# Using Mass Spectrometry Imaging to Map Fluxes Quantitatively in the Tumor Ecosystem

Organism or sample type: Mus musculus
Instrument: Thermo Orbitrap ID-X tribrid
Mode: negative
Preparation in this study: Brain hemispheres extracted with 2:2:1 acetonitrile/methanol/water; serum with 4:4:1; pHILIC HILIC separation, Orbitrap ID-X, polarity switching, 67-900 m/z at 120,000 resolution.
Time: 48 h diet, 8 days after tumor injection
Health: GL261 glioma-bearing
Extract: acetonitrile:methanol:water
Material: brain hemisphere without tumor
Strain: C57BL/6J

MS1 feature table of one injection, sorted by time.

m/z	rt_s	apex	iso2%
94.980	677	1.8e4	-
138.935	677	5.4e3	-
125.900	677	5.0e3	-
390.878	677	2.3e3	-
130.051	677	1.8e3	-
133.014	679	7.6e3	-
166.054	679	7.1e3	-
83.025	679	5.9e3	-
87.009	679	5.3e3	-
107.934	679	5.2e3	-
75.962	679	5.2e3	-
98.025	679	4.8e3	-
85.030	679	3.9e3	-
75.009	679	3.8e3	-
594.795	679	3.2e3	-
102.056	679	3.2e3	-
74.025	679	2.8e3	-
74.991	679	2.5e3	-
77.970	679	2.2e3	-
94.001	679	1.9e3	-
114.936	679	1.7e3	-
123.902	681	1.2e4	-
157.123	681	5.8e3	-
93.019	681	5.7e3	-
134.047	681	5.1e3	-
99.020	681	3.8e3	-
200.953	681	3.3e3	-
127.897	681	2.2e3	-
166.957	681	1.8e3	-
96.985	681	1.7e3	-
89.024	683	1.3e4	-
76.969	683	8.1e3	-
176.961	683	7.2e3	-
173.495	683	5.3e3	-
121.041	683	4.3e3	-
88.988	685	3.6e3	-
173.104	687	6.7e3	-
83.025	687	5.9e3	-
74.025	687	2.7e3	-
215.937	687	2.2e3	-
124.040	687	2.0e3	-
195.033	687	1.7e3	-
107.934	689	4.6e3	-
131.083	689	3.0e3	-
117.929	689	2.1e3	-
111.009	689	1.7e3	-
95.980	691	8.8e3	-
96.009	691	2.5e3	-
179.056	691	2.2e3	-
77.970	691	1.8e3	-
128.035	693	1.3e4	-
87.009	693	5.2e3	-
176.961	695	8.0e3	-
138.935	695	4.9e3	-
130.087	695	3.4e3	-
74.994	695	2.0e3	-
102.020	695	1.9e3	-
196.926	695	1.7e3	-
75.009	697	3.7e3	-
162.982	697	2.7e3	-
96.960	697	2.6e3	-
158.950	699	5.0e3	-
124.040	699	2.3e3	-
92.022	701	7.8e3	-
157.123	701	5.1e3	-
134.047	701	5.0e3	-
90.971	701	4.7e3	-
85.030	701	4.6e3	-
117.929	703	2.8e3	-
117.019	703	2.2e3	-
91.040	705	3.4e3	-
388.877	705	2.1e3	-
584.938	705	2.0e3	-
760.901	706	2.3e3	-
129.019	706	1.8e3	-
114.020	706	1.7e3	-
560.839	708	2.4e3	-
116.035	708	2.1e3	-
87.045	708	1.8e3	-
88.040	710	6.6e3	-
94.990	710	6.6e3	-
80.965	710	2.9e3	-
83.025	712	6.9e3	-
87.009	712	5.4e3	-
608.883	712	3.6e3	-
82.030	714	2.1e3	-
666.857	714	1.8e3	-
157.123	716	5.2e3	-
98.025	718	4.9e3	-
90.028	720	6.6e3	-
88.040	720	5.9e3	-
87.009	720	5.7e3	-
107.934	720	5.1e3	-
93.009	720	2.5e3	-
116.928	722	7.0e3	-
173.496	722	5.3e3	-
142.051	722	2.3e3	-
88.988	722	2.1e3	-
116.959	722	2.1e3	-
100.040	722	1.7e3	-
173.494	724	4.5e3	-
85.029	724	4.5e3	-
91.040	724	3.4e3	-
94.001	724	1.8e3	-
125.900	726	7.0e3	-
93.019	726	5.6e3	-
236.920	726	2.9e3	-
80.975	726	1.7e3	-
96.977	728	5.9e3	-
134.047	728	4.5e3	-
121.041	728	4.0e3	-
117.019	728	2.2e3	-
135.045	728	2.0e3	-
88.040	730	6.6e3	-
178.051	730	4.3e3	-
102.056	730	3.0e3	-
116.928	732	3.6e4	-
93.001	732	3.5e4	-
99.926	732	7.2e3	-
154.947	732	4.6e3	-
96.970	732	4.2e3	-
172.958	732	4.2e3	-
724.827	734	3.2e3	-
116.035	734	2.3e3	-
89.024	736	1.3e4	-
550.831	736	2.9e3	-
114.936	736	1.7e3	-
93.001	738	3.6e4	-
104.043	738	1.1e4	-
176.961	738	8.2e3	-
90.971	738	5.7e3	-
107.934	738	5.5e3	-
85.029	738	4.2e3	-
608.884	738	3.6e3	-
80.965	738	2.8e3	-
74.025	738	2.4e3	-
127.897	738	2.0e3	-
92.022	740	8.6e3	-
274.916	740	4.2e3	-
99.020	740	4.0e3	-
312.913	740	2.1e3	-
102.056	742	2.9e3	-
125.900	744	6.6e3	-
134.047	744	5.1e3	-
148.040	744	3.4e3	-
80.965	744	2.8e3	-
127.897	744	2.4e3	-
94.001	744	2.3e3	-
87.003	744	2.0e3	-
95.980	746	8.6e3	-
570.849	746	6.7e3	-
94.979	746	4.5e3	-
157.949	746	4.4e3	-
92.025	746	4.4e3	-
75.962	746	4.3e3	-
93.009	746	2.3e3	-
83.025	749	6.6e3	-
74.025	749	2.3e3	-
116.928	751	2.2e4	-
194.906	751	1.4e4	-
274.882	751	9.7e3	-
374.879	751	6.8e3	-
175.960	751	6.2e3	-
87.009	751	5.4e3	-
99.926	751	4.1e3	-
195.906	751	2.5e3	-
215.937	751	2.4e3	-
746.814	751	2.2e3	-
388.868	751	2.2e3	-
200.953	751	1.9e3	-
166.054	753	7.8e3	-
350.914	753	6.1e3	-
212.913	753	4.6e3	-
77.970	753	1.8e3	-
94.992	755	6.0e3	-
93.019	755	5.7e3	-
134.047	755	5.4e3	-
99.020	755	4.4e3	-
75.009	755	4.2e3	-
117.019	755	2.6e3	-
116.035	755	2.3e3	-
724.830	755	2.3e3	-
87.003	755	2.2e3	-
236.920	755	1.9e3	-
90.971	757	5.1e3	-
125.899	757	3.8e3	-
144.975	761	5.6e3	-
91.040	761	4.0e3	-
483.849	761	1.8e3	-
87.009	763	4.9e3	-
396.860	763	2.6e3	-
94.992	765	5.3e3	-
96.960	765	2.8e3	-
114.936	765	2.2e3	-
179.056	765	1.8e3	-
105.936	767	1.3e4	-
95.980	767	8.4e3	-
80.965	767	2.9e3	-
216.925	769	1.8e4	-
123.902	769	1.5e4	-
